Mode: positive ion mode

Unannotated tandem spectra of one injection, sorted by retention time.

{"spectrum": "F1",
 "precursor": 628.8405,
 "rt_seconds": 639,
 "mz": [200.9510,200.9663,216.9207,219.0462,220.9261,220.9362,225.0521,226.9503,226.9656,232.9053,270.9915,284.9562,285.9643,288.9195,288.9568,290.9245,294.9228,336.9332,361.0286,362.9406,395.0129,424.8968,430.9236,477.2705,490.8702,507.0434,565.3248,569.3751],
 "relInt": [23,12,21,9,16,14,31,100,23,11,16,14,9,94,10,13,11,13,16,10,15,41,12,11,11,10,12,13]}

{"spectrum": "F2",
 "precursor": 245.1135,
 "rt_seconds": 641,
 "mz": [198.1185,199.0676,203.0223,203.0332,204.0771,210.1529,218.9714,226.1742,226.2064,227.1606,227.1906,229.0773],
 "relInt": [76,91,50,56,76,76,53,85,59,65,79,100]}

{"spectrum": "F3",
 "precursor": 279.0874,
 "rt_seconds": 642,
 "mz": [197.0447,198.9337,199.0288,200.8318,201.0474,202.0006,202.0510,202.0811,202.9961,203.0724,203.0964,205.0185,209.0847,211.0593,215.1465,219.0600,219.0733,219.1730,220.0578,221.0808,221.9398,233.0563,235.1713,236.0360,238.0502,240.9952,261.1607,277.1950],
 "relInt": [9,9,6,4,100,5,25,6,9,7,8,8,7,7,4,55,7,7,7,7,4,5,8,6,23,8,7,9]}

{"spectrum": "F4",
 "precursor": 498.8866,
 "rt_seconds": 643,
 "mz": [224.9212,225.0542,226.0524,226.9505,226.9796,227.9542,228.9586,229.2140,232.2507,232.9722,250.9261,268.9071,283.1842,284.1744,289.2171,294.0402,294.9363,362.0325,362.9162,362.9298,381.8977,430.9149],
 "relInt": [3,11,4,100,12,5,4,5,3,3,4,4,6,5,3,5,7,5,6,6,3,7]}

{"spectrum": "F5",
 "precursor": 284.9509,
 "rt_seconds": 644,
 "mz": [195.0835,198.0775,198.0883,199.0396,199.1238,204.9287,205.1040,205.1676,206.9960,208.0964,209.0847,215.1397,216.9149,223.0152,225.0728,235.0938,242.1331,244.9018,251.0923,252.1096,255.0617,256.1557,276.7874,278.0775],
 "relInt": [41,77,48,52,48,45,68,57,61,55,100,45,48,57,64,57,27,64,27,48,30,43,41,34]}

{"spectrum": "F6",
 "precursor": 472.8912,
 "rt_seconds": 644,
 "mz": [197.0146,200.9505,218.8649,220.9352,221.9439,226.9485,238.8925,244.9617,252.9051,256.9599,268.0983,268.9035,268.9845,270.9871,275.8967,284.1809,288.9208,294.9178,314.8059,336.9182,336.9317,338.8874,391.8551,400.8852,407.0246,407.3691,413.2610,413.8210],
 "relInt": [8,100,8,8,13,18,14,8,8,8,9,8,12,12,9,8,17,33,8,14,9,8,8,8,17,11,16,11]}

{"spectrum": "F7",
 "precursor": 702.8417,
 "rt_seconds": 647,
 "mz": [225.0522,226.9533,226.9686,227.0510,234.9278,242.9260,292.9244,303.8940,352.8939,354.9126,361.0282,362.9221,362.9483,372.1609,372.8310,387.9751,403.0603,430.9173,431.9164,496.9889,498.8922,522.9341,545.0073,549.8177,557.3813,566.8721,633.8593,643.1562],
 "relInt": [20,100,26,12,11,18,14,9,8,9,14,21,10,9,9,10,10,90,15,8,14,11,8,9,10,27,12,9]}

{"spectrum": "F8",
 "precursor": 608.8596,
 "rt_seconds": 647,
 "mz": [200.9537,200.9719,201.9549,208.0567,225.0492,226.9523,254.9272,309.2816,323.9126,336.9259,336.9467,374.9242,404.9095,410.9538,425.1138,430.9106,444.9857,447.0005,468.9498,472.8630,472.9063,495.0030,508.9203,513.7560,542.9866,563.9929,606.4554,607.1830],
 "relInt": [47,13,11,10,20,100,9,14,11,35,13,10,30,13,11,15,10,14,10,10,10,16,12,10,13,10,12,12]}

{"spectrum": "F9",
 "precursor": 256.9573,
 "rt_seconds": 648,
 "mz": [197.0404,198.9899,199.1432,200.0516,201.9157,203.0746,223.0723,223.1999,227.0706,227.1306,233.9334,234.1911,235.7421,239.1790,240.2289,241.1005,241.2146,252.2215,255.0886,255.1130,255.2353,256.9599],
 "relInt": [42,56,53,60,49,67,44,70,70,58,23,30,42,56,67,100,63,35,51,33,63,40]}

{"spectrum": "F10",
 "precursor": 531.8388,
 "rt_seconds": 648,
 "mz": [204.9133,216.9284,222.8607,225.0568,226.9500,243.8345,258.9489,265.0466,284.9970,288.9200,327.0167,329.2203,330.8174,330.9092,338.0172,338.8733,350.8895,361.0254,362.9925,369.8993,383.8087,397.2337,404.9166,436.1493,471.1469,489.8102,507.8089,523.8325],
 "relInt": [19,17,16,19,100,15,15,14,14,56,14,26,21,21,16,14,18,15,14,14,18,19,14,26,14,55,20,14]}

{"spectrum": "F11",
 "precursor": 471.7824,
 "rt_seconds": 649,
 "mz": [200.9508,200.9745,203.1073,215.1981,217.8764,223.0609,225.0507,226.9496,234.9507,253.8042,268.9679,283.1729,284.1769,288.9252,294.9097,294.9257,301.8081,306.8154,311.0392,327.0139,336.9239,361.7512,378.9751,400.8300,403.0802,408.2224,413.0460,469.3378],
 "relInt": [100,14,8,7,7,7,17,12,8,9,20,7,28,18,14,22,9,11,9,8,19,8,8,7,9,8,10,10]}

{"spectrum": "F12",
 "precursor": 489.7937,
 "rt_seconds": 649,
 "mz": [198.8906,219.0547,224.9143,225.0523,226.9496,277.1415,284.9559,288.9246,297.2988,309.2169,327.0198,328.1776,359.8757,369.0019,369.3195,386.9796,391.3395,394.9978,402.8185,409.8818,411.3646,422.9241,422.9797,440.9257,444.9787,461.9268,481.9304,487.2242],
 "relInt": [9,9,9,14,100,10,26,42,11,9,17,10,10,9,18,9,13,21,11,10,10,18,10,18,12,13,10,10]}

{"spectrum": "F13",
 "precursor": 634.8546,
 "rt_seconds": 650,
 "mz": [198.9584,216.9192,225.0531,226.9511,227.9517,242.9294,252.9927,268.9022,272.9467,278.9845,280.9388,294.9205,294.9423,306.8490,306.9505,361.0197,362.9236,367.0607,397.8755,430.9184,430.9792,475.3429,498.8927,518.9041,530.9587,566.8290,567.9098,572.1876],
 "relInt": [7,8,33,100,16,7,6,8,12,8,7,12,18,13,8,16,46,8,7,33,7,7,9,7,10,9,8,7]}

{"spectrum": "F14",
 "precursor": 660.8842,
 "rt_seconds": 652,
 "mz": [198.9534,200.9525,220.9329,225.0521,226.9516,242.0260,242.9260,256.9522,265.0472,303.9020,312.9834,360.0079,360.1865,362.8642,362.9279,391.9854,392.0643,422.7216,424.8992,425.9066,444.8237,456.8841,470.8944,520.8132,522.9114,563.4332,580.9413,616.7950],
 "relInt": [29,26,16,26,100,14,18,17,20,12,12,19,11,19,17,12,12,16,12,12,13,18,17,14,14,12,15,19]}

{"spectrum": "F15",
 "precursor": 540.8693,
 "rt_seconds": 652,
 "mz": [200.9499,216.9127,216.9532,226.0407,226.9522,226.9922,247.0361,288.9204,310.9043,327.1961,327.2089,330.8387,334.8108,336.8053,336.9227,336.9415,336.9683,337.9286,346.8910,352.8978,361.9204,404.9289,404.9566,452.7337,470.8845,471.7917,489.9041,495.8355],
 "relInt": [100,16,10,12,94,11,11,16,18,42,29,30,14,13,83,35,20,17,10,13,17,10,12,11,13,18,11,18]}

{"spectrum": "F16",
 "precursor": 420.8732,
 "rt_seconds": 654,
 "mz": [199.0568,215.8858,216.8833,216.9244,218.9352,220.9329,225.0711,225.0865,226.9516,227.1698,239.1544,249.8325,254.9712,263.1485,269.1923,282.9874,284.9672,288.9239,303.1846,323.9582,329.1711,345.8182,346.9008,373.0976,389.9424,403.3533,407.2363,407.3630],
 "relInt": [14,14,12,68,14,14,31,14,100,14,18,12,15,14,14,12,29,14,12,20,13,13,14,12,14,12,12,13]}

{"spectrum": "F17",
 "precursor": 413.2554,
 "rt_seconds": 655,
 "mz": [210.9059,216.9329,220.9343,226.9543,230.9694,232.9067,244.8299,247.1684,271.1473,278.8988,279.0868,283.1780,285.0203,301.1383,301.1968,303.2352,314.9037,327.2908,336.9284,345.1012,345.9292,349.1654,364.9083,367.8824,369.0312,386.0015,387.9903,404.9320],
 "relInt": [36,37,100,67,41,38,37,36,37,91,43,47,50,39,36,36,37,38,45,39,38,39,45,39,51,38,72,37]}

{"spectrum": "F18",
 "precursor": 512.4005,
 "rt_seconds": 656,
 "mz": [197.0834,200.9750,225.0486,226.9495,226.9552,242.9270,243.2330,244.9928,259.9253,267.9454,269.2224,272.9778,300.9285,301.8081,304.8911,309.0043,311.9146,322.8665,327.2020,337.8315,339.1214,374.8293,381.8922,413.9985,416.8752,426.7929,432.8212,483.7973],
 "relInt": [11,12,31,52,56,12,17,13,11,13,11,13,12,27,21,11,14,14,100,12,12,12,11,16,12,16,11,11]}

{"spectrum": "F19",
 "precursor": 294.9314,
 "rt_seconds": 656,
 "mz": [197.9677,199.1216,202.0202,203.0739,203.1270,204.0727,207.2383,212.9740,214.9130,222.8816,225.0524,226.0497,226.9526,226.9945,231.1649,234.9249,236.9399,238.8997,243.2086,255.8862,259.1509,262.8928,264.2149,264.2746,267.2318,275.1801,275.9501,293.2899],
 "relInt": [14,16,14,44,15,18,12,14,11,22,62,25,100,13,15,14,14,13,20,12,18,12,14,16,18,14,14,11]}

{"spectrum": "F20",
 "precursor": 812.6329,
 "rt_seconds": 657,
 "mz": [197.0807,198.0892,203.1803,216.9143,216.9262,217.1962,219.1028,226.9516,233.1122,237.1133,242.9263,263.1243,285.2582,313.2799,313.2966,319.2009,327.3131,362.9237,372.9346,403.0059,430.9136,577.4291,595.1191,608.8765,795.6241,796.6336],
 "relInt": [100,3,5,3,5,6,5,27,4,8,4,5,3,3,3,3,4,4,3,3,6,3,3,3,13,11]}

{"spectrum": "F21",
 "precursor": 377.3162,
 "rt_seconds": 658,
 "mz": [195.1262,206.8858,208.8792,218.8664,225.0555,228.1699,232.0711,236.8763,242.1141,242.1379,250.0890,252.9440,253.8725,260.8907,278.9231,283.0106,294.9359,295.9200,307.8939,319.9410,320.9769,320.9933,332.9060,335.9827,337.9686,341.2983,345.1694,361.3175],
 "relInt": [21,22,31,21,33,25,21,19,21,19,20,18,24,26,19,31,26,19,19,20,19,19,24,20,100,20,19,24]}

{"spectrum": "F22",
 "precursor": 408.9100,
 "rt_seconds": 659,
 "mz": [195.1207,195.1312,199.0892,216.9319,220.9329,226.9526,249.1651,256.9648,260.8901,261.0742,272.9439,273.9449,279.1507,301.9677,305.9657,311.0365,312.0362,319.2951,337.1425,338.8033,340.9279,347.9906,351.8508,355.1953,379.0189,407.2487,407.3345,407.3455],
 "relInt": [100,65,27,43,29,58,22,22,26,22,88,38,48,25,22,23,23,23,27,32,23,32,25,24,39,30,30,33]}

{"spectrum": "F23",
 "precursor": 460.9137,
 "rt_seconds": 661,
 "mz": [194.9274,198.9559,200.9520,204.9871,225.0521,226.9540,227.1675,254.8906,256.9648,259.8981,266.8315,272.0226,285.1908,301.8613,311.0068,323.0178,331.9236,345.0771,351.9456,353.9097,354.8895,370.9746,378.9602,382.3260,411.0696,430.9951,454.9539,459.1823],
 "relInt": [23,100,39,41,22,88,22,22,23,41,22,27,23,24,31,31,23,46,23,22,24,24,23,25,22,25,24,27]}

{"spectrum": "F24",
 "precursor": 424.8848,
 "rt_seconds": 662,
 "mz": [195.1220,195.1519,196.1218,203.0717,208.8435,211.0496,220.9339,221.1309,238.9503,239.1490,245.1157,246.1154,246.1308,271.8687,272.1716,288.9228,288.9539,294.1583,297.0059,305.8372,325.3247,331.9219,332.2667,352.8656,355.0104,355.8563,388.9847,394.9900],
 "relInt": [5,5,4,18,3,6,34,4,12,30,100,8,5,3,3,35,6,3,3,4,3,8,4,4,5,4,4,7]}

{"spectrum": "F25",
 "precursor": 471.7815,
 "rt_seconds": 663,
 "mz": [197.9289,198.9618,200.9524,208.8857,216.9352,220.9420,225.0488,226.8815,226.9138,226.9518,254.8857,265.0865,277.7815,283.0286,286.8763,288.9237,294.9156,295.9232,304.8756,334.9005,336.9352,341.2304,381.7975,412.8127,426.7963,428.8336,459.2925,469.3262],
 "relInt": [6,8,100,16,6,7,12,7,6,26,9,6,6,6,7,15,32,10,9,10,9,7,8,8,8,7,10,43]}

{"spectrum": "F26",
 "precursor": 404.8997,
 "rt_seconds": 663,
 "mz": [195.1369,200.9530,203.0768,220.9830,223.2072,225.0524,225.0603,225.0645,226.0775,247.9030,256.0724,258.8750,267.9229,269.9538,275.8967,281.0542,291.8786,295.3041,329.8936,331.9208,336.9363,339.0030,339.0453,345.8751,347.9908,364.1893,371.0572,379.9502],
 "relInt": [39,100,23,24,21,61,57,32,20,24,20,19,22,19,24,29,21,22,20,25,31,20,21,24,22,20,22,38]}

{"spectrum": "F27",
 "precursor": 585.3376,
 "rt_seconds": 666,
 "mz": [200.9468,216.9191,225.0586,226.9511,228.9557,242.9293,256.9636,267.1039,279.9272,288.9214,296.9584,318.8987,361.0194,362.9240,371.2209,371.9081,378.9036,382.9029,382.9198,403.9714,430.9016,448.8503,448.9217,468.8537,470.8189,472.8850,512.9649,538.3596],
 "relInt": [12,10,11,100,12,22,12,10,9,15,8,10,12,17,12,12,10,12,16,8,14,10,12,8,9,10,9,8]}

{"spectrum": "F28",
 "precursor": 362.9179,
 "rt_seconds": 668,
 "mz": [197.1909,198.9080,200.9858,204.8827,222.1359,222.8598,225.0533,225.9155,226.9503,240.8687,246.9552,248.1851,249.8930,276.8765,278.7339,280.0338,280.8900,294.8755,295.2226,295.9648,300.8701,307.2791,309.9387,317.0534,322.0061,323.9617,341.2417,353.9702],
 "relInt": [10,20,10,8,8,8,60,14,100,16,17,9,8,8,8,9,10,8,8,9,10,11,8,9,9,17,10,10]}

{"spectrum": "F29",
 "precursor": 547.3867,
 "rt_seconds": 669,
 "mz": [200.9511,211.0275,216.9217,225.0539,226.9545,228.9498,305.1380,305.1860,306.1283,306.1422,307.1432,322.8802,322.9727,323.1482,330.8148,341.0268,346.2168,362.9160,362.9217,366.9375,381.8011,387.9936,392.9691,426.8024,471.7964,481.9001,489.8022,522.0596],
 "relInt": [5,11,5,4,28,5,100,5,5,11,5,4,4,30,4,4,4,6,6,5,5,6,5,4,10,4,7,5]}

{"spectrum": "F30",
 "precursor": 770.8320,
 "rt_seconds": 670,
 "mz": [198.9550,200.9486,216.9251,225.0531,226.9496,241.0300,256.9628,262.9112,294.0192,294.9362,307.8751,308.9128,331.9124,336.9177,362.9317,379.9007,383.0019,388.9243,424.8912,430.9158,431.9331,443.9750,498.9038,562.9404,566.8919,634.8680,702.8583,740.4567],
 "relInt": [5,8,5,5,100,12,5,5,4,13,5,7,5,5,12,4,5,6,7,9,6,5,9,5,5,5,8,6]}
